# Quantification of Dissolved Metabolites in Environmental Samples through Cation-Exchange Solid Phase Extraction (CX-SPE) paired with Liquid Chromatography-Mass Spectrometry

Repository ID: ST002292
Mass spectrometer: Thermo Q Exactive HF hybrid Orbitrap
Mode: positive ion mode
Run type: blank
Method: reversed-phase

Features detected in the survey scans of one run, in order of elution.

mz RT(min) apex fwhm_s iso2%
102.041 8.49 1.3e5 14 -
209.077 8.49 1.4e5 3 -
470.233 8.50 9.0e4 6 -
214.069 8.50 6.9e4 4 -
331.133 8.51 1.4e5 4 -
412.176 8.51 8.2e4 3 -
201.560 8.51 8.4e4 10 -
209.077 8.52 1.6e5 7 -
145.170 8.53 6.3e4 56 -
181.015 8.53 5.8e4 15 -
255.102 8.54 1.0e5 4 -
191.107 8.54 1.6e5 7 -
102.092 8.55 1.5e5 3 -
237.091 8.55 1.3e5 4 -
246.149 8.55 1.2e5 3 -
102.088 8.55 5.1e4 5 -
126.006 8.56 6.8e4 39 -
115.958 8.57 5.9e4 77 -
345.170 8.57 7.0e4 3 -
273.149 8.58 5.7e4 6 -
376.270 8.58 2.4e5 4 -
217.122 8.58 5.1e4 9 -
284.041 8.59 3.7e5 13 -
271.003 8.59 1.5e5 9 -
277.217 8.59 1.1e5 5 -
279.138 8.59 8.3e4 3 -
341.233 8.59 6.3e4 4 -
381.225 8.59 5.1e4 5 -
295.227 8.59 2.3e5 5 -
247.133 8.59 9.0e4 3 -
320.165 8.59 6.8e4 4 -
311.186 8.60 1.4e5 8 -
323.222 8.60 6.5e4 9 -
245.175 8.60 2.4e5 3 -
203.605 8.60 1.3e5 3 -
216.097 8.60 1.2e5 129 -
365.175 8.60 1.1e5 3 -
227.164 8.60 8.4e4 3 -
317.196 8.60 7.3e4 3 -
183.091 8.61 1.0e5 2 -
418.238 8.61 5.3e4 3 -
335.128 8.63 9.7e4 3 -
241.086 8.63 7.4e4 23 -
222.999 8.63 6.2e4 7 -
188.564 8.64 3.8e5 1 -
455.095 8.64 1.0e5 3 -
103.532 8.64 5.9e4 10 -
122.556 8.64 5.4e4 6 -
450.140 8.64 2.9e5 4 -
478.171 8.64 1.3e5 4 -
400.139 8.64 5.9e4 3 -
357.169 8.64 5.0e4 2 -
266.885 8.65 5.4e4 63 -
102.092 8.65 1.7e5 2 -
201.589 8.65 7.7e4 3 -
129.979 8.65 6.9e4 133 -
351.217 8.65 5.5e4 5 -
456.217 8.66 6.1e4 10 -
233.154 8.66 1.8e5 3 -
209.077 8.66 1.5e5 15 -
102.027 8.66 1.2e5 16 -
277.180 8.68 5.0e4 5 -
418.238 8.69 6.7e4 8 -
183.081 8.70 1.1e5 4 -
319.133 8.70 8.5e4 4 -
380.081 8.70 8.1e4 3 -
277.084 8.70 1.4e5 3 -
188.055 8.70 1.2e5 3 -
375.102 8.70 9.7e4 3 -
300.160 8.70 5.4e4 3 -
343.296 8.71 1.7e5 4 -
194.554 8.71 1.1e5 2 -
181.014 8.72 4.9e4 9 -
334.144 8.72 6.4e4 4 -
227.637 8.73 1.1e5 3 -
432.239 8.73 5.4e4 3 -
206.622 8.73 7.7e4 3 -
94.546 8.74 1.5e5 5 -
102.092 8.74 1.4e5 3 -
315.253 8.74 1.3e5 3 -
355.246 8.74 1.2e5 3 -
227.136 8.74 3.8e5 4 -
279.232 8.74 2.8e5 3 -
350.290 8.74 6.0e4 3 -
318.116 8.74 5.0e4 4 -
292.191 8.75 1.4e5 3 -
207.560 8.75 1.3e5 3 -
149.060 8.75 1.1e5 6 -
253.086 8.76 3.6e5 3 -
199.081 8.76 7.0e4 3 -
265.053 8.76 6.8e4 3 -
162.547 8.76 1.0e5 164 -
114.039 8.76 7.1e4 21 -
373.086 8.76 5.8e4 2 -
121.029 8.76 5.7e4 8 -
335.128 8.77 1.2e5 4 -
178.568 8.77 7.4e4 4 -
426.207 8.77 7.0e4 3 -
122.538 8.77 4.9e4 4 -
269.154 8.78 9.7e4 3 -
